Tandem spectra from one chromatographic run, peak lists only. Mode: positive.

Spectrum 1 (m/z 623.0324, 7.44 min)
247.937 4
269.940 5
287.950 5
289.941 7
290.925 7
309.949 5
329.960 4
331.955 8
351.962 8
352.947 5
353.952 8
373.963 8
393.969 20
395.963 5
411.988 5
413.974 18
415.967 11
455.984 20
457.985 8
475.993 23
477.990 44
478.987 6
539.901 4
540.007 90
541.014 11
558.012 30
559.011 4
623.032 100

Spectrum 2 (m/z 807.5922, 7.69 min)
146.976 9
158.971 5
176.065 5
184.017 6
184.072 100
195.001 4
200.950 6
204.895 4
315.221 7
329.280 3
342.318 5
381.297 64
382.290 16
403.283 6
447.273 4
624.474 4
624.548 10
625.525 3
625.570 7
626.582 5
627.598 4
748.550 7
749.566 6
750.548 4
750.589 6

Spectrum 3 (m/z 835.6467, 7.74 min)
124.981 4
127.148 4
146.978 15
176.066 4
184.028 5
184.073 100
185.076 6
186.012 4
200.943 6
226.951 18
284.973 5
362.912 6
381.278 5
424.191 4
652.560 13
652.598 20
653.585 7
653.626 6
654.595 12
655.500 4
656.636 5
773.484 5
776.580 15
777.566 8
778.554 7
778.588 7
778.640 8
835.657 9

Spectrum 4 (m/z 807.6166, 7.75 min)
135.001 4
137.024 5
146.979 18
158.970 7
184.040 5
184.073 100
185.068 13
199.142 5
200.954 7
218.040 4
315.223 5
332.943 4
381.294 25
382.278 5
445.319 5
451.206 4
603.519 4
622.515 5
624.557 13
625.481 7
625.570 9
626.583 9
627.569 4
748.463 7
748.518 5
748.555 7
750.568 12
751.599 7

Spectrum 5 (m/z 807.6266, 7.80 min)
146.984 28
158.959 5
184.073 100
200.950 6
226.954 8
328.894 4
381.291 5
469.970 4
586.593 6
587.588 4
603.537 6
624.565 17
625.520 7
625.565 5
626.487 5
626.525 5
626.592 7
627.593 8
628.512 4
748.546 9
749.488 4
749.556 9
750.571 11
751.540 4
751.586 8
807.633 8

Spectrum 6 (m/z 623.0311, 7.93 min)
125.989 6
289.944 14
291.939 6
292.923 5
309.954 7
329.955 5
331.953 10
333.945 5
351.963 13
353.962 6
373.971 5
393.972 33
395.958 6
413.968 13
415.969 12
455.917 6
455.989 23
457.982 11
475.990 31
476.983 5
477.987 45
478.957 5
478.993 7
496.005 6
540.004 100
541.008 15
558.015 38
623.034 79

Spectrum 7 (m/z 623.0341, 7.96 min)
204.974 5
245.940 5
289.943 7
309.945 5
311.943 6
329.960 7
331.949 10
333.947 6
349.962 5
351.958 9
354.936 5
373.968 5
393.925 7
393.973 23
395.960 5
413.977 16
415.964 14
455.990 15
457.974 12
475.987 23
477.989 29
478.995 5
539.873 7
539.920 9
540.008 100
541.008 12
558.021 31
623.033 94

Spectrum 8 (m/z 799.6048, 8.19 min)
146.970 4
158.960 4
171.007 5
184.071 94
185.072 5
189.010 7
200.953 9
226.946 5
301.074 5
301.119 11
301.147 12
320.853 4
409.338 3
413.195 9
413.264 100
414.232 6
414.269 21
415.270 3

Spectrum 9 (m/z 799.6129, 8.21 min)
146.979 3
184.073 100
185.074 15
200.953 7
226.953 6
294.934 3
326.904 3
336.915 3
388.847 5
413.258 10

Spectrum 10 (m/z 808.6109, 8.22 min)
146.980 10
184.073 100
185.072 5
200.948 5
226.947 5
336.931 7
624.565 15
625.538 6
625.570 8
626.589 9
748.567 9
749.520 5
749.569 4
750.564 8
751.570 4

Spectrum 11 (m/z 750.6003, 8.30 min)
140.066 8
158.963 6
174.952 8
184.069 39
200.948 6
216.921 20
226.879 6
226.952 24
256.927 5
270.978 8
273.035 9
284.830 5
301.147 17
342.887 8
409.326 6
413.212 10
413.262 100
414.259 24
415.252 6
474.850 6

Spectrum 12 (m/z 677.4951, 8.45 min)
158.961 4
184.071 56
185.079 3
200.953 73
201.965 3
226.950 5
336.925 9
472.830 2
677.495 100

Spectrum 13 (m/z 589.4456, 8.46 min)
120.990 2
140.068 3
158.963 3
184.887 5
199.100 4
200.946 3
218.074 3
226.951 3
247.095 3
250.168 2
250.858 2
251.191 2
252.875 7
298.889 2
320.849 2
373.182 2
375.230 2
556.180 3
589.442 100

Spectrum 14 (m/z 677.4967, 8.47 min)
127.034 2
158.964 4
172.067 2
184.073 46
185.071 3
200.906 3
200.952 50
201.964 2
226.952 4
270.991 2
287.112 2
287.146 2
310.920 3
336.924 5
582.864 2
677.494 100

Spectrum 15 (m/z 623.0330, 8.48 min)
158.967 7
226.947 13
269.938 8
287.948 14
289.944 13
291.940 10
331.957 11
333.953 10
349.969 12
351.962 10
352.941 8
373.963 8
393.969 31
395.973 8
413.966 15
415.971 24
416.956 7
455.986 31
475.999 20
477.993 62
478.988 8
539.916 8
540.005 95
541.010 13
557.891 7
558.015 35
559.017 8
623.032 100

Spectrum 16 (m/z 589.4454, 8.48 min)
171.063 5
184.892 9
200.949 4
218.080 2
226.944 5
250.883 2
252.872 5
320.852 2
337.165 2
352.899 3
463.324 2
464.294 3
527.322 3
589.446 100

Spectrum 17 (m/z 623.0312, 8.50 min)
158.961 9
216.935 7
226.945 8
289.944 13
290.918 8
291.928 5
311.947 5
331.953 17
351.921 6
351.961 9
352.933 7
353.950 6
354.928 5
393.971 24
395.964 12
411.984 5
413.976 19
415.973 20
416.944 5
455.988 22
457.981 7
475.991 23
477.992 33
540.007 100
541.013 13
558.021 36
559.006 8
623.030 74

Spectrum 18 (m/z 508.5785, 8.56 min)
184.885 10
200.943 5
215.106 4
256.298 8
284.324 6
508.574 100

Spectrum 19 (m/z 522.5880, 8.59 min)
158.028 3
158.968 4
184.882 11
190.926 3
250.876 4
252.860 6
252.883 4
253.855 3
268.299 11
296.324 11
298.338 5
301.353 3
506.572 5
522.594 100

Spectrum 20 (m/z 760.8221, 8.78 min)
158.964 13
184.073 100
185.056 4
185.084 4
200.952 21
216.922 18
218.918 8
226.951 35
227.929 4
252.877 5
284.825 5
284.934 7
294.908 4
294.939 6
320.857 4
336.925 3
352.893 11
352.921 6
362.927 5
385.241 4
404.919 3
420.885 7
444.719 3
485.338 4
501.853 3
512.003 3

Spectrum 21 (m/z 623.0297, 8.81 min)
125.992 7
158.962 10
184.891 7
216.919 15
226.949 24
287.945 9
289.954 7
291.932 7
329.962 8
331.954 15
351.952 16
352.936 10
393.966 28
395.969 7
413.978 16
415.922 7
415.971 12
455.988 25
456.982 8
457.954 8
458.001 10
476.000 32
477.981 36
519.996 7
540.003 100
541.010 13
558.009 34
623.035 68

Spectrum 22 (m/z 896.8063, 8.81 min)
140.066 6
146.953 6
146.975 9
158.960 21
184.071 23
200.948 11
203.060 8
216.923 20
218.919 17
226.952 100
251.011 6
270.948 7
284.905 6
294.922 12
336.926 9
352.800 9
352.864 7
352.915 29
353.880 7
354.961 6
362.927 7
378.908 17
420.868 12
488.888 15
514.795 7
556.869 14
558.825 6
835.696 6

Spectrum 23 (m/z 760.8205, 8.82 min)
158.964 12
184.071 100
185.080 10
200.952 19
216.921 23
218.923 5
226.954 36
227.959 5
242.950 3
284.813 3
294.941 9
310.926 3
336.923 4
352.910 8
362.929 5
403.245 3
420.872 6
422.873 3
430.913 4
488.774 4
488.849 3
525.540 3
758.577 3

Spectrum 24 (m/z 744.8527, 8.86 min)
135.008 8
158.963 10
184.070 9
200.902 3
200.952 100
201.965 4
216.923 9
218.903 4
226.950 24
242.947 4
268.940 9
270.980 7
310.927 4
336.827 6
336.926 31
378.862 3
396.260 3
404.907 8
430.855 4
472.908 4
504.681 3
507.864 3
675.423 5
676.389 4
677.450 4

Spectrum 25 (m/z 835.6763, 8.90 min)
146.984 7
158.968 28
184.074 13
191.030 4
192.915 4
200.948 19
216.918 7
218.923 9
226.952 100
269.953 5
294.938 12
336.922 6
339.944 5
362.818 9
362.928 44
430.818 6
430.910 6
437.204 5
498.833 8
652.546 12
652.602 27
653.603 5
654.615 18
776.578 18
777.528 5
777.602 9
778.573 6
835.675 9

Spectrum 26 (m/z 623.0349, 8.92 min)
204.973 9
216.922 12
226.953 48
269.936 11
287.946 13
289.946 12
331.951 15
340.356 16
351.951 12
353.932 9
353.964 13
393.949 14
393.976 25
395.964 14
411.991 9
413.966 29
415.923 10
415.970 25
455.991 33
457.996 9
476.001 27
477.909 9
477.987 41
540.007 86
541.002 11
558.008 22
559.041 8
623.035 100

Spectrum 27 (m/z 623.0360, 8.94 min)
125.991 7
158.933 7
158.968 16
200.951 19
216.921 18
226.954 25
247.918 7
287.941 11
289.942 9
290.922 9
291.943 11
311.947 8
331.951 18
351.968 8
354.941 6
373.967 7
393.969 24
395.968 9
413.977 17
415.974 17
455.993 29
475.941 7
475.988 20
477.994 32
540.010 100
541.010 12
558.010 23
623.030 91

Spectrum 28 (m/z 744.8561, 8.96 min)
134.992 3
158.962 5
184.073 16
200.882 5
200.952 100
201.959 4
202.993 3
208.169 3
216.905 5
226.949 25
248.879 3
252.867 4
268.931 5
270.986 7
336.843 3
336.918 22
404.914 8
472.895 3

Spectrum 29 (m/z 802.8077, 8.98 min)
158.968 18
184.075 67
185.078 8
200.949 39
216.920 8
218.912 7
226.951 100
243.944 8
268.950 6
270.982 12
294.942 12
326.891 15
328.033 6
328.894 11
336.912 11
362.902 10
378.897 8
392.881 6
394.873 9
395.790 7
421.903 6
426.852 6
430.925 9
469.341 6
472.914 8
529.363 6
533.481 6
624.573 10

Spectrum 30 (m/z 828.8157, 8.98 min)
114.065 5
137.085 6
158.967 20
184.065 17
200.954 28
216.925 38
218.911 19
218.982 6
226.947 100
227.956 8
248.863 6
270.962 5
270.992 6
284.910 5
284.970 5
285.014 6
286.962 8
294.931 12
336.932 6
352.897 21
354.853 7
354.897 8
378.296 5
420.858 10
420.895 7
430.877 6
488.871 10
580.786 5

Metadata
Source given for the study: animalia
Mass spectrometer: maXis
Preparation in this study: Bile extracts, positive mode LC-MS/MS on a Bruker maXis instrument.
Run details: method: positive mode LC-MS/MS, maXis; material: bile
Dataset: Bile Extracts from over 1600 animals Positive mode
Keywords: Bile Acids, Animals, Bile Salts
Repository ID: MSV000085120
